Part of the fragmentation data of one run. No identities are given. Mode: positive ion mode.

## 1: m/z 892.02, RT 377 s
mz,intensity
321.05,8
386.82,4
394.32,19
449.45,4
478.06,41
524.82,4
540.82,3
628.04,8
669.91,100
670.90,15
685.13,12
708.09,4
744.05,9
745.23,8
759.78,8
770.73,4
774.27,14
774.96,22
775.64,4
844.73,5
846.04,9
847.05,10
872.83,22
874.18,5
874.68,11

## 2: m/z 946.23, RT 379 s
mz,intensity
394.36,12
564.13,7
615.14,10
629.19,10
631.19,16
705.95,49
708.68,6
724.01,100
725.03,21
738.35,16
740.46,26
754.51,32
755.45,22
760.09,19
761.10,19
762.03,21
778.10,12
799.90,11
814.06,18
827.69,94
828.96,49
829.90,12
855.55,12
898.81,16
926.68,8
927.45,9
928.03,16
928.86,29

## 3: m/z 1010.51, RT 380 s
mz,intensity
491.16,33
557.11,80
558.13,9
595.05,23
596.90,8
611.14,8
812.04,15
825.07,20
826.08,10
829.21,54
830.19,28
831.38,9
841.41,10
863.09,16
880.97,10
891.26,18
892.08,100
893.15,39
894.07,11
924.90,13
926.03,9
935.75,12
937.01,7
950.28,14
962.79,18
963.90,14
991.30,9
993.17,9

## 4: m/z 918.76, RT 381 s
mz,intensity
428.14,13
520.09,21
612.04,13
660.05,13
669.87,30
674.91,55
693.04,13
695.02,71
695.79,18
715.16,27
715.85,39
720.23,15
726.58,14
728.00,24
733.00,38
770.97,41
772.05,17
776.14,34
797.86,21
799.59,12
800.12,36
800.99,21
803.95,20
857.77,27
859.41,14
873.00,24
899.21,100
900.14,47

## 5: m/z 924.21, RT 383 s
mz,intensity
394.41,14
437.13,8
510.06,100
510.91,19
527.73,4
701.96,12
776.86,25
781.27,4
791.83,22
801.82,4
804.14,11
805.60,9
807.72,13
819.15,9
904.73,4
906.05,8

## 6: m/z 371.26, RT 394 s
mz,intensity
117.90,18
254.09,100
255.24,4
354.99,44
356.11,2

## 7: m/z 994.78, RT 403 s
mz,intensity
475.17,90
476.27,8
507.41,2
541.23,100
542.21,18
543.20,10
578.73,1
813.18,30
813.73,1
814.28,8
815.50,12
876.09,1
929.05,2
976.00,1

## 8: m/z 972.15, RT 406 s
mz,intensity
557.05,8
748.01,15
749.14,24
750.90,12
786.05,10
787.14,8
787.95,12
803.14,9
823.91,20
824.83,18
842.98,13
852.03,11
852.90,27
853.89,100
855.00,54
856.16,15
856.91,7
897.07,24
897.91,8
909.35,6
911.01,15
911.73,12
935.98,12
952.58,45
953.18,21
953.92,12
954.51,39
955.13,6

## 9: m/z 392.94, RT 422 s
mz,intensity
161.53,13
175.40,22
176.25,15
230.54,13
231.37,13
238.88,29
239.92,27
252.43,30
253.27,57
254.40,20
279.15,11
280.94,13
281.94,20
293.29,13
294.55,17
295.75,100
296.38,19
307.11,15
320.55,13
321.12,11
334.95,15
348.86,13
360.90,35
375.85,32
377.25,61
377.95,73
378.68,13
392.99,18

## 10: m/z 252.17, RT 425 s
mz,intensity
91.98,2
131.09,2
132.04,1
133.04,2
134.92,18
136.05,1
143.91,22
144.96,4
149.07,1
157.09,1
158.08,1
159.07,3
160.09,1
185.03,5
207.04,7
208.06,2
209.11,3
210.13,4
222.08,2
223.09,2
224.07,58
225.08,19
234.12,10
235.04,11
236.05,5
237.01,51
238.00,100

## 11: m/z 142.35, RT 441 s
mz,intensity
74.04,19
74.95,30
95.98,39
96.98,100
100.00,5
100.92,19
125.10,18

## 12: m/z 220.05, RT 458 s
mz,intensity
101.99,11
116.99,4
117.92,100
118.95,29
132.95,3
149.03,1
151.05,1
160.08,5
161.14,2
175.19,1
176.07,6
177.05,6
201.08,19
202.09,13
203.10,2

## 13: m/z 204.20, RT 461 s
mz,intensity
73.96,15
86.78,20
99.98,33
113.96,3
115.95,3
118.05,10
125.07,28
126.08,19
139.92,21
143.02,43
144.00,5
145.08,7
158.11,9
159.14,3
159.99,42
160.97,6
166.99,5
183.55,2
184.92,100
186.09,28
187.14,13
191.95,17

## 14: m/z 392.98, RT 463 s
mz,intensity
161.44,15
175.40,31
226.41,7
230.47,24
238.37,29
239.36,22
240.32,7
252.39,67
253.33,26
278.32,9
280.36,9
281.34,13
292.34,12
293.36,6
294.41,10
295.37,75
296.28,9
306.28,13
320.34,13
334.32,11
335.29,6
348.29,7
360.40,21
361.38,7
375.36,16
376.40,9
377.37,100
378.23,24

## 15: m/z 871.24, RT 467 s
mz,intensity
378.87,1
440.95,1
500.87,48
502.05,7
503.18,2
590.90,6
644.14,1
648.04,6
682.09,2
722.98,100
724.11,14
725.09,5
738.05,1
811.77,1
852.15,11
852.94,4
854.50,1

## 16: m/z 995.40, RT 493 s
mz,intensity
295.19,3
364.15,3
475.13,87
476.11,24
477.24,6
541.14,100
542.14,35
543.25,19
544.25,2
581.12,3
812.06,3
813.18,37
814.26,20
815.39,12
834.08,2
848.21,3
849.00,2
874.04,2
876.76,4
878.08,5
921.23,5
922.19,5
933.83,2
948.93,3
975.22,5
976.19,4
977.17,5
978.10,3

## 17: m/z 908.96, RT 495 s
mz,intensity
493.97,100
495.01,14
495.98,5
665.92,3
667.97,6
684.87,6
685.82,69
686.89,15
725.12,3
745.19,7
746.26,4
760.97,19
762.02,9
763.09,5
775.92,17
776.91,3
787.16,8
789.24,3
790.10,4
791.11,4
792.06,3
834.36,5
834.95,3
847.17,3
889.07,4
889.95,13
891.09,8
891.87,3

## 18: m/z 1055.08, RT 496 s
mz,intensity
640.91,17
642.04,9
721.95,9
804.10,16
833.07,16
848.95,20
851.13,21
861.32,13
868.99,13
869.87,23
871.20,26
887.13,8
892.27,9
906.87,14
907.96,100
908.98,35
935.03,9
937.10,30
938.03,17
947.60,9
980.03,25
980.84,35
981.68,38
982.37,10
989.99,12
993.78,16
1036.34,74
1037.19,49

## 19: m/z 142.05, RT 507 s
mz,intensity
59.94,2
73.90,28
74.91,82
76.00,2
80.90,3
81.83,2
82.97,1
94.90,2
95.95,31
96.88,100
97.95,2
113.86,1
114.93,4
122.99,9
123.92,3

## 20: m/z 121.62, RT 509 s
mz,intensity
79.91,4
80.85,26
92.97,100
93.95,9
102.91,26
105.00,31
106.86,8

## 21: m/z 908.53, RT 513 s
mz,intensity
493.91,100
495.03,13
539.04,2
668.09,7
685.73,67
686.93,11
722.29,3
745.19,6
746.25,3
760.94,20
762.08,5
775.94,14
777.01,3
787.20,5
790.11,2
791.15,3
817.16,3
833.45,3
834.48,4
835.01,2
835.80,2
847.03,5
848.09,4
849.01,2
863.25,3
889.01,4
889.94,10
891.14,4

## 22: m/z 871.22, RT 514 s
mz,intensity
303.05,2
500.91,46
502.07,7
502.97,8
528.01,2
590.91,8
628.01,3
630.06,2
648.03,11
648.93,3
650.14,2
687.16,7
700.97,2
707.14,3
722.95,100
724.06,29
724.97,17
726.10,3
737.95,3
739.03,4
752.84,7
753.68,11
809.86,2
811.00,4
826.78,3
852.11,4
852.90,3
853.78,2

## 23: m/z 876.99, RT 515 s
mz,intensity
461.97,31
463.05,3
534.12,3
633.97,7
636.14,4
653.87,100
654.95,21
668.40,4
684.32,6
685.14,4
701.07,4
728.99,15
729.95,8
730.99,4
743.97,17
756.34,5
756.99,4
758.14,4
759.06,6
760.09,5
802.14,6
803.17,5
815.40,4
816.06,6
857.27,6
858.12,11
859.07,9
860.16,3

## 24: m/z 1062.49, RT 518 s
mz,intensity
647.11,8
648.30,4
819.09,4
838.96,4
840.00,3
856.19,3
859.04,3
897.00,3
914.00,100
915.01,47
916.02,30
930.03,3
933.53,3
942.91,3
944.17,7
944.89,2
945.90,4
971.13,3
974.09,2
981.90,2
987.65,6
988.32,13
989.21,8
1001.85,5
1017.34,3
1043.26,3
1044.05,4
1045.20,4

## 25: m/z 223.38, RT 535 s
mz,intensity
105.14,2
112.03,6
123.95,1
133.93,5
136.05,1
140.10,2
153.06,3
163.06,27
164.04,8
164.87,3
176.94,45
178.10,6
179.27,2
180.01,6
182.14,3
187.09,2
191.06,11
192.03,5
193.81,5
195.07,6
196.14,4
204.10,6
204.99,49
205.89,100
206.95,19
214.10,3

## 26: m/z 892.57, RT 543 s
mz,intensity
428.55,3
469.36,3
478.00,36
478.97,16
482.55,3
624.04,5
649.91,2
652.14,5
669.92,100
670.89,21
707.00,3
745.12,17
760.10,16
774.76,13
775.41,14
806.82,2
819.09,11
831.64,3
848.36,3
872.98,19
873.91,22
875.29,33
875.96,6

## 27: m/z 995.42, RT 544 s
mz,intensity
388.09,4
475.11,100
476.21,40
477.29,8
515.59,2
541.12,77
542.15,54
543.13,39
544.23,3
595.82,1
813.34,24
814.40,36
815.24,11
876.73,3
878.31,7
975.19,6
976.15,14
976.88,10
977.64,12
979.22,1

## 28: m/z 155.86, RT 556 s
mz,intensity
70.97,6
74.06,37
97.00,13
98.00,2
111.99,100
129.84,11

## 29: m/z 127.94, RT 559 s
mz,intensity
68.95,1
70.95,1
71.86,2
80.96,6
82.95,5
83.90,3
84.96,21
86.08,3
98.91,3
108.90,100
109.96,17

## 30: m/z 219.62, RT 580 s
mz,intensity
85.96,1
89.97,4
101.78,2
102.29,2
116.93,47
117.89,100
119.05,14
132.86,31
137.98,2
139.82,3
148.98,1
150.35,1
151.14,6
158.59,2
160.01,7
160.83,4
162.93,3
173.90,3
175.93,92
176.88,4
201.10,6
202.32,1

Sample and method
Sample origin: Streptomyces coelicolor
Mass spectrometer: LTQ FT
Preparation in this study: nanoDESI-MS directly from colonies on agar; polar and non-polar extraction solvents; LTQ FT instrument.
Material: colony on agar
Data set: Streptomyces coelicolor vs. bacterial signaling molecules
